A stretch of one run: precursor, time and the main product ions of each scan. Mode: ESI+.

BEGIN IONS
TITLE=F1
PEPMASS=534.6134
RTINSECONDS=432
366.0970 32
367.0979 14
380.1546 47
396.1456 100
397.1655 23
398.1320 54
399.1067 16
504.2668 31
505.1325 15
517.0684 33
END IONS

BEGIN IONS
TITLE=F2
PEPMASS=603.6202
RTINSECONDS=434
183.8968 42
202.8967 49
389.8349 58
415.0562 76
495.2722 51
557.1790 53
569.4283 56
576.5139 52
585.1474 100
586.0933 61
END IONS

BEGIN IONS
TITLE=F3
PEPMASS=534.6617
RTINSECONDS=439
309.9975 52
321.9905 51
396.1721 65
451.0527 48
485.0729 51
504.8711 60
505.1502 100
515.1781 64
517.0524 91
518.2183 55
END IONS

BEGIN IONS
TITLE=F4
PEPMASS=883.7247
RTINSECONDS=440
393.1751 11
411.1409 19
412.1550 14
429.0620 100
429.9780 17
469.1582 12
476.9918 11
591.2830 33
726.9715 10
737.3491 32
END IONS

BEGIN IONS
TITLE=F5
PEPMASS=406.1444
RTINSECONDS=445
120.0405 100
288.8878 30
313.1780 17
345.0844 20
346.9474 25
354.0453 19
375.0531 53
387.1074 27
388.0729 56
400.9277 16
END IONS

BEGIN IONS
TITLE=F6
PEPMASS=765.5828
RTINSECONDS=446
334.1310 20
394.0022 100
465.1789 20
637.1752 19
675.3325 29
705.3038 22
729.2303 26
746.2728 41
747.2227 43
749.3369 30
END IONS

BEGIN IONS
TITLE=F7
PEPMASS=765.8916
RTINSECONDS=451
393.9873 100
395.0995 12
530.9094 10
629.1761 10
664.3031 11
678.2412 15
720.2164 13
730.2128 10
745.7767 12
746.3329 20
END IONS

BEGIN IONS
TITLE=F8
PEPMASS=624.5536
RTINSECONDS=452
354.9336 39
489.9878 54
499.9651 40
536.0219 42
558.8770 53
579.0808 49
582.1738 44
588.3115 55
604.2573 100
606.3113 45
END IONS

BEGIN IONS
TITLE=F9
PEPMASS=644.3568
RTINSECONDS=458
316.9906 72
321.8968 52
528.1783 51
565.9166 51
584.1930 50
584.3678 52
607.1936 63
623.9578 74
624.1708 79
627.3300 100
END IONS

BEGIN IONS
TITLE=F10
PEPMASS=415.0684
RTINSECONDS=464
119.0484 55
133.1161 28
233.1154 16
246.7893 21
320.0532 16
330.8342 24
356.2459 25
397.0556 100
398.1415 23
400.3975 21
END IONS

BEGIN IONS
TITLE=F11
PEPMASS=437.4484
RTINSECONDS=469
161.2092 54
181.0842 49
250.9905 86
281.0532 55
303.0271 70
338.0641 54
366.1475 54
384.9594 100
418.1135 66
420.4904 62
END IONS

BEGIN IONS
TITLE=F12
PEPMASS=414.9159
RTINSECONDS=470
119.0371 56
217.0220 17
247.0848 49
247.9799 47
294.9385 23
319.0849 15
377.1268 22
395.1939 100
396.1792 19
397.0669 33
END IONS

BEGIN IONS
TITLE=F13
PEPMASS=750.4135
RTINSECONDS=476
336.1060 62
377.9416 45
378.9346 57
396.0457 100
436.9639 42
628.2484 56
730.2533 81
731.2982 80
733.1187 56
733.3178 94
END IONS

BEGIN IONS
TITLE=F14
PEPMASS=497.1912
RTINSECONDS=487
414.6748 5
414.9917 27
415.3385 5
416.0030 100
417.0699 13
418.0530 10
435.8031 7
438.1492 9
477.1682 5
479.1101 9
END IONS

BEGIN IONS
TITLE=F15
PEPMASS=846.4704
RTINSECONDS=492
368.9594 30
415.0202 100
436.9262 77
549.1156 47
558.8036 42
681.2267 47
773.3124 38
806.3033 35
827.1716 66
828.3411 30
END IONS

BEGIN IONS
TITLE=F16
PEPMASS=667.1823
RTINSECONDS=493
253.1040 62
338.0218 38
430.9287 38
620.1367 46
636.2720 43
645.1168 40
647.2889 64
648.3058 100
649.2448 44
650.1035 55
END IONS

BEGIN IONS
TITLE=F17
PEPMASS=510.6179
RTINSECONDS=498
280.1155 15
346.0832 17
353.0215 10
366.1469 17
381.1967 10
396.1481 100
397.1350 40
480.3864 10
492.0081 22
493.2102 11
END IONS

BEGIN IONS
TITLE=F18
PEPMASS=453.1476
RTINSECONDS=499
186.9579 76
187.9724 29
211.9497 38
355.0289 100
355.2104 27
370.0685 30
431.8360 20
432.8552 22
434.1390 22
435.2038 20
END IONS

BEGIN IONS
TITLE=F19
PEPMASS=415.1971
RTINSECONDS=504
119.0422 100
120.0153 12
132.9778 12
246.8951 16
262.9281 8
277.0058 10
277.9559 10
278.9901 15
294.9006 34
397.0253 36
END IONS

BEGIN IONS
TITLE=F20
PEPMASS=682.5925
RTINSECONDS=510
346.0825 6
356.0688 32
357.0592 4
374.0380 100
374.6713 4
375.0688 19
536.1259 32
537.1528 13
END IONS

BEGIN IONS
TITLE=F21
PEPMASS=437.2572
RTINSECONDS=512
230.8157 9
259.1779 6
272.8968 12
302.9485 100
316.0216 9
355.2405 7
355.8365 7
356.1866 8
375.0757 24
415.8115 11
END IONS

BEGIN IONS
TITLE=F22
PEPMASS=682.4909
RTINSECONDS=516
346.0625 21
356.0513 33
374.0397 100
375.0229 10
472.0283 6
535.6774 6
535.8734 7
536.1333 34
662.3495 6
663.0335 9
END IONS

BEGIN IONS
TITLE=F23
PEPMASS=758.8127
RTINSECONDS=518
504.9431 43
595.1156 43
640.1471 63
688.1199 43
713.3375 56
727.3776 86
738.1992 66
739.3876 39
740.4196 100
741.4487 59
END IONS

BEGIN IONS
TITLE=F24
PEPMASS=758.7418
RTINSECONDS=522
553.0845 26
622.1910 34
713.1829 34
723.2614 38
726.4402 30
727.3481 100
728.3945 96
738.3355 45
739.2422 29
739.5242 32
END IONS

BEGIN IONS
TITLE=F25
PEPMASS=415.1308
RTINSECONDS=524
119.0225 100
119.9752 14
132.9759 24
151.0656 20
246.9655 22
277.0591 36
278.9526 13
294.9288 42
396.9541 30
397.1167 18
END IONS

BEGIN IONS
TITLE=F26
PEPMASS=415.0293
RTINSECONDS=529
119.0392 100
120.0530 17
271.9604 33
276.9279 30
279.0531 32
351.0219 20
371.0840 25
397.0265 20
398.1357 50
399.0218 20
END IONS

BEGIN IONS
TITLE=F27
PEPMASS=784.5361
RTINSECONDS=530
505.8353 69
607.1470 75
672.2407 73
700.3471 64
739.1483 92
751.3030 65
752.1096 82
764.1669 68
766.9248 64
767.3080 100
END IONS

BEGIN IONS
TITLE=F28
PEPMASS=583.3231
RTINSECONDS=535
203.0227 10
248.9982 11
277.0481 7
291.0195 15
305.0547 10
361.0705 100
362.0794 10
421.0130 7
522.8125 7
523.1007 26
END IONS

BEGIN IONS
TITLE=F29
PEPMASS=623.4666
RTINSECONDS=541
368.9820 65
423.0301 95
423.9903 30
440.9886 25
477.1100 58
495.1130 61
509.0531 15
551.1329 100
552.0887 26
569.1683 90
END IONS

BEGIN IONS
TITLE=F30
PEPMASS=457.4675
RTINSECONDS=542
157.9782 16
158.9927 4
282.2265 4
334.0167 4
351.7162 4
380.1603 41
381.1790 12
398.1411 100
399.1115 34
440.0544 4
END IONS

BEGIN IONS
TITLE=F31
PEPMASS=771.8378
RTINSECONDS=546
567.2183 13
597.2228 10
711.4396 27
712.3902 12
723.4232 6
741.4400 100
742.3948 45
743.3838 7
753.3983 18
754.3961 8
END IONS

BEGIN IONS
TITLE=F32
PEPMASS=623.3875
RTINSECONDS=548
368.9719 23
423.0235 21
537.1507 33
541.0243 20
551.0296 23
576.1615 22
594.3524 21
604.3792 100
605.4170 46
606.2285 20
END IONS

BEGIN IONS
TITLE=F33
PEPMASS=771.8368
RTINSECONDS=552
537.1967 6
567.2165 12
597.2184 10
711.4363 20
712.4516 15
723.3704 5
741.4614 100
742.4043 48
743.4007 6
753.3786 6
END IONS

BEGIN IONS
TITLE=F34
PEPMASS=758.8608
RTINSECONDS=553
649.2924 100
674.4253 53
721.2398 48
722.3616 49
727.3047 96
727.4905 57
728.3437 80
738.6020 46
739.3657 86
740.3854 67
END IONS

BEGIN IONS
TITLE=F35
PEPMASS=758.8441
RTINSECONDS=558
576.3822 55
710.5858 45
713.0687 82
718.4282 51
727.3473 100
728.1860 76
729.4307 60
738.4753 45
741.4717 92
756.7762 47
END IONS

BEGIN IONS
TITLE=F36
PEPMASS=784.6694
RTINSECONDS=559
356.9905 55
427.8967 54
445.9703 51
609.1353 47
633.1472 66
736.4887 60
754.2986 100
764.8583 72
765.3759 56
767.2540 57
END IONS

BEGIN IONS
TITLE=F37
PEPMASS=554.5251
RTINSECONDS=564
217.8454 7
373.0154 3
476.1994 33
477.1951 12
494.1317 12
495.1935 9
509.1732 4
536.2100 100
537.1772 30
END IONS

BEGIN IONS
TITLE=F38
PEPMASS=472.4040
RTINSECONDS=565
354.9282 27
365.0081 19
367.2040 15
368.0954 92
369.0118 44
412.0833 100
413.0831 44
425.9549 14
428.1486 55
454.8969 19
END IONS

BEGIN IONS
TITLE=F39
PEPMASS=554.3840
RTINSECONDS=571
158.9593 22
349.7092 19
397.0151 40
433.1214 41
434.1471 21
476.2377 24
490.0831 22
495.5219 18
536.1329 100
548.7405 25
END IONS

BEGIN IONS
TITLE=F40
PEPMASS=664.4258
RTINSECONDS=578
264.8343 21
383.1375 35
551.1769 51
562.2798 22
595.0231 25
607.2949 74
630.1537 20
639.5176 23
647.3739 100
648.4318 27
END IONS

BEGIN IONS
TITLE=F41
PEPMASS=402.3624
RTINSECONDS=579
274.8338 6
283.0970 100
284.0879 28
284.2458 9
321.0843 19
342.1466 9
354.0226 16
354.8967 10
382.0928 17
383.0688 14
END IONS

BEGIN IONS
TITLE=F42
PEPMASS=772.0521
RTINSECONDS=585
711.3557 13
712.3574 13
713.3307 12
724.3193 11
725.2867 9
740.3589 10
741.4092 54
742.2853 100
743.3339 21
754.3524 8
END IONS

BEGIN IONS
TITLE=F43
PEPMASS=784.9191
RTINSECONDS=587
351.9323 17
423.8752 21
425.9718 74
647.1518 28
735.3697 20
736.3018 17
753.3499 27
754.3224 100
755.3323 68
782.4421 28
END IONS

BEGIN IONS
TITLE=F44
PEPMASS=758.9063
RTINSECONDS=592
605.2719 40
653.1469 33
679.3074 46
697.1003 44
726.5037 38
727.3885 100
739.2643 45
739.4219 43
740.3060 63
756.6470 38
END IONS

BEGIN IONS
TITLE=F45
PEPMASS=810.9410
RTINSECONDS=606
291.0974 18
334.9759 14
485.1302 6
705.3721 6
749.3366 6
793.4505 100
794.0300 5
794.4921 32
800.3504 7
801.3596 6
END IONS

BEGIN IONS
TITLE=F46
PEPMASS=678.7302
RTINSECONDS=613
247.0695 7
291.0874 21
335.0714 6
378.0690 4
535.1531 5
573.3623 3
617.3881 3
660.2345 3
661.3539 100
662.3170 24
END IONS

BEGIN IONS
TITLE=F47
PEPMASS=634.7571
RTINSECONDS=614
177.0678 4
220.9614 4
247.0883 5
291.1001 13
334.9744 12
491.0721 5
529.1381 10
616.8544 7
617.3056 100
618.3136 21
END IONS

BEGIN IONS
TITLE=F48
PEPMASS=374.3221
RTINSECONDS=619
170.0149 8
175.1009 17
177.0881 4
183.9528 5
199.9845 6
205.1428 3
346.1173 30
347.1064 5
356.0470 100
357.0652 22
END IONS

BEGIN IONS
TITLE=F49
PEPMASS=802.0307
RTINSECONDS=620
427.9656 11
430.0066 15
637.1747 15
638.1818 12
741.3529 35
742.3450 20
770.3565 52
771.3550 100
772.3765 33
773.3451 16
END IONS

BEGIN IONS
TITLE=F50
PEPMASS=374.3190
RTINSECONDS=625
144.0155 4
170.0129 8
175.0948 16
177.0674 6
184.0176 4
200.0051 9
346.0986 31
347.0872 5
356.0677 100
357.0223 23
END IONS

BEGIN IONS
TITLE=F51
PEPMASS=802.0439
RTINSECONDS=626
428.0074 17
429.9717 14
637.1771 14
638.2335 15
741.3933 40
742.3658 15
770.3819 94
771.3540 100
772.3444 42
773.3201 14
END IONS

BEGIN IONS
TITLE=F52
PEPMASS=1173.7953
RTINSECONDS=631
427.0016 7
608.1945 4
636.1628 4
637.1506 12
638.2080 9
768.3576 11
770.3595 38
798.4044 25
799.3442 5
800.3276 100
END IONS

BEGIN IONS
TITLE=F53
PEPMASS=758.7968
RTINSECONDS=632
384.0392 61
385.9593 37
503.2944 33
575.2992 34
675.3024 33
676.4880 34
684.3732 60
727.3888 72
738.4979 100
739.3977 63
END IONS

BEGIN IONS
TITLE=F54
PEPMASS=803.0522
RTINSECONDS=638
426.9946 10
430.0055 33
637.1864 19
638.1895 20
741.3833 22
742.4081 16
770.3887 100
771.3543 96
772.3505 36
773.3185 37
END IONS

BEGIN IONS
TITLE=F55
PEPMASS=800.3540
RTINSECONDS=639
624.1717 9
637.1809 28
638.1465 14
740.3448 12
741.3363 19
752.3731 11
753.3573 8
768.4119 8
770.3607 100
771.3099 50
END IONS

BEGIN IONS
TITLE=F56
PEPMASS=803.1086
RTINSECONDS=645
426.9872 23
430.0185 24
637.1932 53
638.1722 51
639.1653 18
741.3275 19
770.3680 100
771.3235 85
772.3433 26
773.3440 44
END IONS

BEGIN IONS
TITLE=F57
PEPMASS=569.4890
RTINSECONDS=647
401.7721 18
467.0447 29
492.1479 21
506.8659 24
507.1750 17
537.1447 22
539.3967 19
541.5764 15
552.8317 17
553.3551 100
END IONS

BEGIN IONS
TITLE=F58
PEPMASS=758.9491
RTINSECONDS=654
380.1823 23
496.1289 16
606.2571 100
607.2081 68
608.2532 17
674.0449 29
674.3542 61
675.1844 19
700.6090 45
752.5720 28
END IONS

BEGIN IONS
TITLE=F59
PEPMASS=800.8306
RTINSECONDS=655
426.9723 31
624.1569 26
637.1960 86
638.1934 72
741.3992 14
752.3604 23
753.3448 15
770.3544 100
771.3198 59
782.3709 18
END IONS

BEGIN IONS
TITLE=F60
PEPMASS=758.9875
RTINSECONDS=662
359.1344 51
606.3256 59
674.2535 98
738.6107 52
739.3714 93
740.5179 56
741.3986 52
755.4252 100
755.5800 54
756.5454 66
END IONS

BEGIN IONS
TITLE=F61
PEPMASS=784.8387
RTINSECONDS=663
427.8977 38
581.1443 33
709.2390 39
713.2742 59
752.3947 45
753.3749 76
754.3801 49
755.3351 100
764.3473 45
766.4532 52
END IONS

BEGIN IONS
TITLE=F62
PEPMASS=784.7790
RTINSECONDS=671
406.0002 53
505.0773 47
599.4658 57
709.3580 49
722.6023 55
723.4394 100
727.2932 47
755.4398 56
764.5507 69
765.4282 81
END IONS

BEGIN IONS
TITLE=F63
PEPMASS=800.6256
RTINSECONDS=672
420.9378 23
426.9455 37
624.2086 21
626.1685 21
637.1784 100
638.1949 94
639.1622 15
752.3861 32
770.3506 53
771.3464 28
END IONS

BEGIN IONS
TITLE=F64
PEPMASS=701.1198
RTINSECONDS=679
282.1265 4
646.7245 6
647.6858 5
664.6379 16
665.6326 10
682.6376 100
683.6324 52
END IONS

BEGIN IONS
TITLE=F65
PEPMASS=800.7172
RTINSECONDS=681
426.9531 35
624.1507 23
637.1851 100
638.1824 86
752.3180 28
753.3501 15
770.3284 55
771.3801 22
784.3857 65
785.3870 16
END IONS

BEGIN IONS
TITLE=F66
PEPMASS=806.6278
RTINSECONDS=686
265.9868 12
384.0086 100
384.9778 20
401.9904 8
545.1880 32
546.1702 8
623.4053 9
645.2385 94
646.2888 24
747.4427 8
END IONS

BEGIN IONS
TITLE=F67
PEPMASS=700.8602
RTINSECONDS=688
282.1729 5
646.6834 7
664.6141 17
665.5867 11
682.6186 100
683.6000 45
END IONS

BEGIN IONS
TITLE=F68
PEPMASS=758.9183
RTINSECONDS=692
478.2333 100
496.1750 31
502.2547 44
503.1730 39
576.6028 30
614.2421 27
675.1528 34
739.3378 31
740.4897 30
741.2122 57
END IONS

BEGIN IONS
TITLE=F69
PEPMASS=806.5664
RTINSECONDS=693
265.9531 30
383.9615 100
621.4572 27
623.5381 96
624.5554 50
645.3326 73
646.3297 38
724.3492 25
747.4168 65
787.3629 32
END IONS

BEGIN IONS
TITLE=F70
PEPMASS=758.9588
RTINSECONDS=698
479.0855 26
496.1682 23
502.2370 30
575.5962 27
684.3867 100
685.4296 50
686.4216 23
727.3290 63
728.4410 64
757.4330 19
END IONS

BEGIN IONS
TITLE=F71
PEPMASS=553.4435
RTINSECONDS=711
239.0851 16
313.0947 43
314.1017 18
419.0208 100
419.9789 40
498.7026 14
510.1495 14
521.1301 14
533.0238 25
535.1924 14
END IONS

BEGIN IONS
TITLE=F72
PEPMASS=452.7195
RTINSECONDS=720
172.1901 4
184.1637 6
310.2679 11
312.2590 100
313.2518 23
435.1436 3
END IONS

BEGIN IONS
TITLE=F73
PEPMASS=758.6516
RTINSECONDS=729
501.1815 44
601.5286 17
653.4569 17
654.4697 15
684.3474 100
685.4073 42
710.3502 17
711.5148 17
727.4755 24
737.6904 22
END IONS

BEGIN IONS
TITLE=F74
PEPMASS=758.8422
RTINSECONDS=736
475.2176 27
496.1903 32
501.1883 25
544.2769 37
631.4511 22
673.2805 25
684.3262 100
685.3530 78
728.1956 35
753.4481 28
END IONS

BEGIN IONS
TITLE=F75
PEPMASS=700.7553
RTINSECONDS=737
282.1805 4
646.5966 6
664.5983 11
665.7557 8
682.6837 100
683.6478 38
END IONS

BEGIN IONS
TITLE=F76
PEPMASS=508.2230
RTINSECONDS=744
209.8857 5
268.1831 8
341.8545 6
396.0065 100
397.0381 25
423.9933 14
424.9710 4
425.9741 3
END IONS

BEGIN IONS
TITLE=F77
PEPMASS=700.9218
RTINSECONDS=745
282.2050 4
646.5876 5
664.6592 14
665.6993 9
682.6769 100
683.6049 34
END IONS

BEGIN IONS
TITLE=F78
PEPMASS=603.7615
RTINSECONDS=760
388.9933 19
396.0051 17
441.2888 45
487.0969 17
489.1945 17
521.0283 100
521.9788 27
547.3197 19
584.4688 23
600.7185 16
END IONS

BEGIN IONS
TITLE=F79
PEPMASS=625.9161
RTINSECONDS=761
477.1173 100
478.1793 21
491.2664 21
512.2609 21
513.2123 20
542.0034 20
543.0795 21
596.3033 20
606.4821 26
607.3208 22
END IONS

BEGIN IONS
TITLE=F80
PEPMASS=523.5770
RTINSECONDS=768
365.1170 20
366.1223 4
403.0852 12
404.0641 4
463.1563 100
464.1119 22
465.1318 4
END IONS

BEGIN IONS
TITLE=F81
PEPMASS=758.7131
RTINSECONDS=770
418.9460 20
475.2303 20
501.2301 100
502.2675 25
599.4491 39
685.3551 24
689.4225 24
700.5702 27
712.4290 25
756.6187 23
END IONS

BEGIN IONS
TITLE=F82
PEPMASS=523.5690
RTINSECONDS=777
300.9419 34
339.0382 85
375.1265 27
395.9806 100
397.0532 43
463.0656 62
465.2958 31
476.2016 34
506.3008 31
507.6803 26
END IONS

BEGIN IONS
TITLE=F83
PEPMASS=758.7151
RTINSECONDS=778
369.1568 27
381.0407 25
501.2918 100
575.8024 44
595.4701 25
599.4340 65
600.6221 24
664.4229 30
670.0859 25
755.5758 26
END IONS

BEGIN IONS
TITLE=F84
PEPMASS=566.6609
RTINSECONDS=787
341.1575 65
342.1788 15
386.0827 4
387.0866 100
388.0545 30
415.0337 7
507.1886 7
508.1706 3
509.2026 4
END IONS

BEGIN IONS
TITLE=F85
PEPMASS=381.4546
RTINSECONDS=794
160.0841 100
161.1470 67
171.9902 44
185.0841 28
198.0218 50
199.9277 53
211.1467 85
244.9594 93
271.1778 28
357.8960 32
END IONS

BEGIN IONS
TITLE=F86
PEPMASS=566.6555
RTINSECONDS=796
284.1199 100
311.1811 53
312.1190 39
341.1153 76
386.9306 58
388.1041 49
492.0939 36
521.2245 41
532.3060 69
549.4050 65
END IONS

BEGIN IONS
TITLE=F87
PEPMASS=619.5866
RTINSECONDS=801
262.9730 39
309.0867 23
320.1041 43
393.0438 24
418.9555 100
485.0375 77
485.2655 32
535.1564 26
599.2772 54
617.5043 46
END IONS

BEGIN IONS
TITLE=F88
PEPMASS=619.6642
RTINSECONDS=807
320.2036 100
321.0171 78
463.0625 48
481.1140 53
535.1099 42
571.3510 58
599.4268 38
603.3842 35
603.5891 35
617.4172 65
END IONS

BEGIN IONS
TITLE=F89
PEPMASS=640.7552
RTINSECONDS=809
283.1566 100
284.1720 14
419.9905 8
513.0856 8
514.2726 9
556.9470 8
580.2885 8
621.2006 8
623.2498 8
624.4299 11
END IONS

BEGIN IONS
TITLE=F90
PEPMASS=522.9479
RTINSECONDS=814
268.2496 5
270.1907 71
271.1990 18
296.2324 5
297.3358 3
298.2256 100
299.2047 12
END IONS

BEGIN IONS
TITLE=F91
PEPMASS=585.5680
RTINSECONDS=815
311.1875 38
332.9290 42
371.0514 37
419.7422 46
431.0055 39
467.2061 100
541.3424 63
553.1483 43
557.5406 38
568.2665 38
END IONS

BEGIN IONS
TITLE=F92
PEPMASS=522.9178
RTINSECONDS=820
210.9809 13
269.1726 13
270.1865 52
271.1256 15
296.1463 12
298.1608 100
299.3047 15
405.8394 12
439.9719 11
477.0484 18
END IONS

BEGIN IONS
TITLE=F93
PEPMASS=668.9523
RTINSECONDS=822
199.0618 5
283.1705 100
284.1454 8
302.8551 4
311.1492 94
312.1549 24
388.9988 4
419.0276 4
525.1470 4
557.0717 4
END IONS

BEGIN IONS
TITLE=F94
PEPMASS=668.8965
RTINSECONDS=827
283.0886 82
311.0797 100
312.1010 20
435.0979 19
482.2114 20
606.4747 27
608.3503 20
622.3630 23
636.3968 26
649.2119 21
END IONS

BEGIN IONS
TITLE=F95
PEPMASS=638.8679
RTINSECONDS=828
258.9603 63
283.1714 95
311.1043 63
312.1116 39
375.1098 51
479.0529 38
553.1838 37
556.1082 64
593.2655 44
636.4858 100
END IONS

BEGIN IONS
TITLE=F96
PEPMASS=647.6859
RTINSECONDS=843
262.9658 9
285.0376 9
418.9661 90
420.0304 10
463.3389 8
513.1877 100
514.1942 19
565.1206 6
629.3062 6
645.3246 15
END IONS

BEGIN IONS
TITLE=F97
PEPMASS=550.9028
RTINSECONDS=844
166.1156 12
298.1712 100
299.1061 17
357.8039 16
362.7722 13
434.1205 25
450.1826 19
461.2409 15
472.9914 21
489.2201 21
END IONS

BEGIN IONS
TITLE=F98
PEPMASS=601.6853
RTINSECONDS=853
313.9905 10
419.0972 15
420.9592 12
475.0957 19
476.1952 12
565.3698 11
565.6207 12
582.5652 100
583.4092 51
584.4731 23
END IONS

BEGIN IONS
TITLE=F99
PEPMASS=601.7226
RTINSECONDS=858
203.8967 28
222.0016 34
256.9170 68
278.8971 22
415.0532 45
527.2407 25
553.4281 21
582.4744 100
583.4164 92
599.9120 44
END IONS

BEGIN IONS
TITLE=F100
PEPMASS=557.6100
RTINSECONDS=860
284.2375 72
311.1158 76
368.0219 100
371.0260 82
396.8969 60
425.1171 72
473.0218 78
475.1201 66
513.1783 59
539.3976 60
END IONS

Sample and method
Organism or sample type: Fungi
Acquired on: amaZon X
Preparation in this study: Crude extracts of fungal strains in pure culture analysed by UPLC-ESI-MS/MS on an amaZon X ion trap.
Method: UPLC-ESI-MS/MS, amaZon X
Setting: root endosphere isolate
Material: crude extract of pure fungal culture
Dataset: Metabolomics-based chemotaxonomy of root endophytic fungi - UPLC-ESI-MS/MS dataset
Keywords: Endophytes, Fungi
Repository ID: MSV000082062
